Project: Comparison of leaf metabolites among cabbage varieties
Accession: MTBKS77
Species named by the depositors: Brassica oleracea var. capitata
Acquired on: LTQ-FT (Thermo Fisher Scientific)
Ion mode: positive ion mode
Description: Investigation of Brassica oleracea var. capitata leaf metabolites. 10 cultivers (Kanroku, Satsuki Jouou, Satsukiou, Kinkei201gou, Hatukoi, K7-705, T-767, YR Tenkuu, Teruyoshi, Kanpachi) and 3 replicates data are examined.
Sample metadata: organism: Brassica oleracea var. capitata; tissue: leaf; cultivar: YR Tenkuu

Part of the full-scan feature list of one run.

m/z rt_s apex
173.128 754 4.2e5
609.256 754 7.0e4
609.270 754 6.0e4
469.353 762 4.2e4
270.154 767 1.8e5
253.128 767 9.2e4
270.153 767 4.8e4
508.148 813 6.4e4
540.612 815 5.0e4
469.353 817 5.5e4
325.139 824 5.2e5
325.137 824 9.9e4
328.160 833 4.0e4
235.180 844 1.9e5
328.088 853 5.3e4
489.160 853 5.2e4
379.038 855 4.9e4
469.353 857 4.2e4
377.041 866 5.5e4
506.186 868 1.6e5
412.196 868 7.6e4
166.085 875 2.4e5
385.106 875 5.0e4
166.084 875 4.5e4
311.142 877 4.1e4
207.113 879 8.5e5
630.141 879 1.3e5
795.220 879 8.8e4
207.110 881 1.5e5
471.102 881 1.1e5
1266.772 881 6.2e4
207.113 883 6.4e5
166.086 883 5.8e5
166.084 883 1.1e5
473.212 883 1.0e5
308.133 883 4.8e4
660.114 887 3.9e4
471.103 889 4.8e5
482.089 892 2.2e5
385.106 892 1.4e5
442.206 898 5.0e4
536.197 903 8.3e4
346.095 906 7.1e4
354.078 915 1.1e5
377.041 917 6.3e4
235.180 923 2.1e5
503.186 925 5.8e4
472.217 928 8.6e4
236.184 938 5.0e4
469.353 943 4.1e4
485.119 943 4.0e4
256.175 957 6.1e4
377.041 963 7.0e4
810.916 965 1.6e5
236.184 965 4.8e4
235.180 976 2.5e5
810.373 995 4.1e4
355.102 997 6.5e4
235.176 997 4.3e4
379.038 1010 5.6e4
236.184 1012 4.9e4
1123.677 1017 5.8e4
205.097 1025 8.0e5
246.123 1025 3.7e5
205.096 1025 2.4e5
205.094 1025 1.6e5
246.122 1025 1.0e5
246.119 1025 5.9e4
857.248 1027 3.0e5
857.201 1027 4.1e4
653.157 1028 4.7e5
670.184 1028 1.4e5
653.130 1028 6.3e4
573.200 1028 4.1e4
380.033 1032 1.0e5
466.095 1035 8.7e5
369.111 1035 7.6e5
817.173 1035 3.3e5
483.121 1035 2.6e5
1101.695 1035 2.0e5
449.068 1035 1.5e5
914.156 1035 1.4e5
369.108 1035 1.4e5
931.182 1035 1.2e5
369.102 1035 1.2e5
834.199 1035 1.1e5
817.156 1035 6.2e4
817.130 1035 5.2e4
897.130 1035 4.2e4
544.014 1037 4.7e4
1057.341 1037 4.4e4
378.031 1047 6.7e4
235.180 1050 2.5e5
235.178 1050 6.9e4
566.207 1054 2.6e5
351.166 1054 1.3e5
702.296 1059 9.1e4
374.144 1059 6.9e4
236.184 1059 5.5e4
290.150 1059 4.6e4
876.259 1064 8.8e4
235.180 1069 2.5e5
531.170 1075 6.3e4
235.180 1086 2.6e5
377.041 1088 7.3e4
407.105 1088 6.4e4
266.232 1091 4.1e4
404.155 1093 1.1e5
386.050 1093 7.5e4
453.143 1095 4.2e4
379.038 1099 6.3e4
339.107 1101 3.3e5
339.104 1101 7.3e4
339.100 1101 4.9e4
378.035 1105 3.9e5
318.156 1106 1.3e6
318.153 1106 2.6e5
319.159 1106 2.5e5
318.149 1106 2.4e5
527.126 1108 5.0e4
876.259 1110 8.0e4
540.612 1110 4.6e4
441.099 1112 4.4e4
700.281 1115 1.8e5
387.128 1115 4.1e4
399.121 1122 7.6e5
380.032 1122 1.2e5
513.131 1122 7.7e4
379.038 1122 6.3e4
1087.352 1122 5.8e4
496.105 1124 5.7e5
877.194 1124 1.7e5
479.078 1124 1.3e5
974.176 1124 1.0e5
399.111 1124 9.7e4
496.089 1126 6.7e4
496.098 1126 6.2e4
991.203 1126 4.7e4
613.126 1137 2.5e5
387.128 1137 1.2e5
332.171 1143 1.2e5
358.095 1143 5.0e4
633.202 1145 2.7e5
874.297 1145 1.3e5
663.212 1151 1.7e5
904.308 1151 9.8e4
538.191 1158 6.7e4
310.165 1160 1.5e5
236.184 1160 5.4e4
556.105 1162 6.6e5
404.155 1162 3.2e5
790.276 1162 1.1e5
225.076 1162 6.4e4
404.151 1162 4.9e4
235.180 1165 2.9e5
515.223 1167 4.1e4
531.170 1176 5.2e4
904.307 1176 4.7e4
469.353 1184 4.7e4
235.180 1187 3.0e5
1082.315 1187 4.7e4
322.092 1189 5.6e4
556.105 1193 5.5e4
876.259 1198 7.2e4
487.192 1200 8.7e4
470.165 1200 5.1e4
531.110 1205 5.8e4
376.042 1210 4.0e4
339.107 1212 9.1e4
236.184 1214 6.1e4
235.180 1220 3.0e5
380.032 1220 1.2e5
469.353 1220 4.3e4
772.266 1227 9.4e4
251.085 1229 1.9e5
455.107 1229 5.4e4
251.083 1229 4.6e4
399.122 1232 4.1e4
235.180 1243 3.1e5
379.038 1245 6.5e4
235.176 1245 5.2e4
469.353 1252 4.7e4
376.029 1256 6.7e4
235.180 1258 2.8e5
437.148 1260 5.6e5
437.144 1260 8.4e4
839.260 1265 1.0e5
1080.355 1265 5.1e4
869.271 1267 1.2e5
1110.366 1267 4.2e4
573.192 1269 5.2e4
556.166 1269 4.2e4
266.232 1271 4.7e4
236.184 1273 5.6e4
737.229 1278 3.9e4
235.180 1280 3.1e5
235.180 1286 3.2e5
376.029 1286 6.8e4
467.159 1293 1.7e5
348.166 1297 8.0e4
540.946 1297 4.3e4
235.180 1299 3.2e5
469.353 1299 4.5e4
380.032 1306 1.3e5
469.353 1321 5.3e4
235.180 1333 3.1e5
378.035 1341 4.4e5
235.180 1341 3.2e5
235.180 1360 3.2e5
310.067 1360 1.3e5
353.170 1360 5.9e4
266.232 1360 4.3e4
496.131 1361 3.9e5
380.032 1361 1.4e5
469.121 1363 8.8e4
496.115 1363 4.7e4
496.125 1363 4.3e4
236.184 1365 6.5e4
540.946 1367 4.5e4
469.353 1369 5.5e4
323.123 1377 3.8e5
306.097 1377 3.4e5
628.213 1377 1.5e5
914.370 1377 8.0e4
323.121 1377 7.7e4
306.095 1377 7.1e4
611.186 1377 6.0e4
323.117 1377 5.7e4
306.091 1377 5.0e4
394.113 1378 4.1e4
236.184 1380 6.3e4
379.038 1383 7.3e4
235.180 1393 3.2e5
1061.334 1398 5.6e4
531.170 1400 1.3e6
772.266 1400 5.0e5
772.228 1400 9.1e4
772.250 1400 7.6e4
353.134 1401 1.5e5
531.180 1401 7.6e4
336.107 1403 1.9e5
391.045 1405 7.6e4
944.382 1405 4.4e4
501.160 1418 7.0e4
475.181 1418 6.0e4
742.255 1418 5.0e4
266.232 1420 4.6e4
540.946 1423 5.0e4
469.353 1425 4.7e4
236.184 1427 7.2e4
772.265 1440 5.4e4
235.180 1444 3.4e5
531.170 1444 4.7e4
457.206 1454 6.6e4
235.180 1456 3.3e5
380.032 1481 1.3e5
236.184 1481 6.8e4
737.228 1512 7.3e5
978.323 1512 2.2e5
737.193 1512 9.7e4
235.180 1514 3.4e5
619.276 1525 1.5e5
378.039 1525 4.7e4
707.218 1534 6.3e4
948.313 1534 4.1e4
369.117 1536 4.5e4
737.228 1536 4.1e4
610.212 1538 4.4e4
469.353 1551 5.6e4
236.184 1557 8.1e4
469.353 1563 5.0e4
235.180 1567 3.5e5
235.180 1581 3.6e5
469.353 1586 4.9e4
378.039 1592 4.3e4
737.228 1601 1.0e5
266.232 1611 4.9e4
469.353 1615 5.6e4
236.184 1638 6.5e4
811.418 1651 1.1e5
379.038 1653 7.5e4
236.184 1653 7.0e4
236.184 1662 7.6e4
236.184 1669 6.2e4
266.232 1683 4.8e4
236.184 1702 8.3e4
236.184 1707 7.2e4
378.039 1716 4.7e4
266.232 1719 4.2e4
235.180 1732 3.7e5
810.373 1754 5.2e4
235.180 1759 3.7e5
266.232 1759 4.1e4
540.946 1767 6.8e4
376.042 1767 5.0e4
236.184 1780 7.2e4
810.398 1780 5.7e4
469.353 1792 6.8e4
235.180 1801 4.0e5
810.899 1803 5.5e4
266.232 1803 4.6e4
235.176 1823 6.4e4
266.232 1827 4.6e4
810.874 1827 4.4e4
235.180 1834 3.9e5
380.032 1835 1.6e5
235.180 1843 3.9e5
266.232 1849 4.6e4
379.038 1856 8.0e4
236.184 1867 9.3e4
235.180 1875 4.0e5
235.180 1882 3.8e5
235.180 1909 3.9e5
266.232 1921 4.5e4
235.176 1935 6.5e4
235.180 1941 4.0e5
469.353 1948 6.3e4
266.232 1948 4.7e4
236.184 1950 7.0e4
235.180 1966 3.8e5
469.353 1974 6.5e4
235.180 1996 3.9e5
1118.721 2007 1.9e5
380.032 2007 1.4e5
316.284 2009 5.2e4
235.180 2021 4.0e5
376.042 2025 5.0e4
235.180 2029 4.1e5
230.248 2035 8.4e4
235.180 2047 4.2e5
380.032 2051 1.6e5
235.180 2065 4.1e5
378.039 2065 5.4e4
236.184 2074 9.1e4
469.353 2094 7.1e4
609.256 2096 8.6e4
266.232 2096 4.3e4
235.180 2100 4.2e5
236.184 2116 9.1e4
379.038 2124 8.0e4
378.039 2124 5.7e4
376.042 2130 5.2e4
1120.727 2132 5.2e4
380.032 2142 1.5e5
469.353 2154 6.3e4
380.032 2156 1.6e5
694.400 2158 5.1e4
677.374 2158 4.4e4
236.184 2161 9.3e4
380.032 2167 1.6e5
236.184 2167 8.2e4
469.353 2169 6.6e4
377.041 2171 1.0e5
235.180 2173 4.5e5
378.040 2175 4.7e4
378.035 2183 5.5e5
236.184 2183 9.4e4
266.232 2190 1.4e5
387.180 2190 1.4e5
249.206 2190 5.5e4
995.452 2190 4.5e4
762.211 2190 4.3e4
404.206 2192 1.5e5
504.259 2192 6.2e4
639.258 2195 4.7e4
476.276 2197 9.6e4
379.038 2199 7.1e4
253.085 2200 6.7e6
505.164 2200 1.6e6
861.359 2200 6.6e4
253.081 2202 1.2e6
254.085 2202 1.7e5
294.112 2202 6.7e4
253.089 2204 2.1e5
505.157 2204 1.3e5
253.078 2204 8.2e4
254.091 2205 1.0e5
609.270 2205 6.0e4
380.032 2214 1.6e5
518.324 2217 2.8e5
376.042 2222 4.8e4
477.280 2231 4.5e4
377.041 2233 1.1e5
476.277 2233 8.7e4
266.232 2236 5.0e4
236.184 2238 9.3e4
380.032 2246 1.7e5
518.323 2251 3.2e5
236.184 2251 1.0e5
518.306 2253 3.9e4
235.180 2256 4.5e5
376.042 2270 5.0e4
378.035 2281 5.7e5
236.184 2283 1.0e5
378.040 2283 5.6e4
380.032 2285 1.7e5
235.180 2295 4.2e5
540.946 2297 9.3e4
469.353 2297 6.7e4
609.291 2297 5.1e4
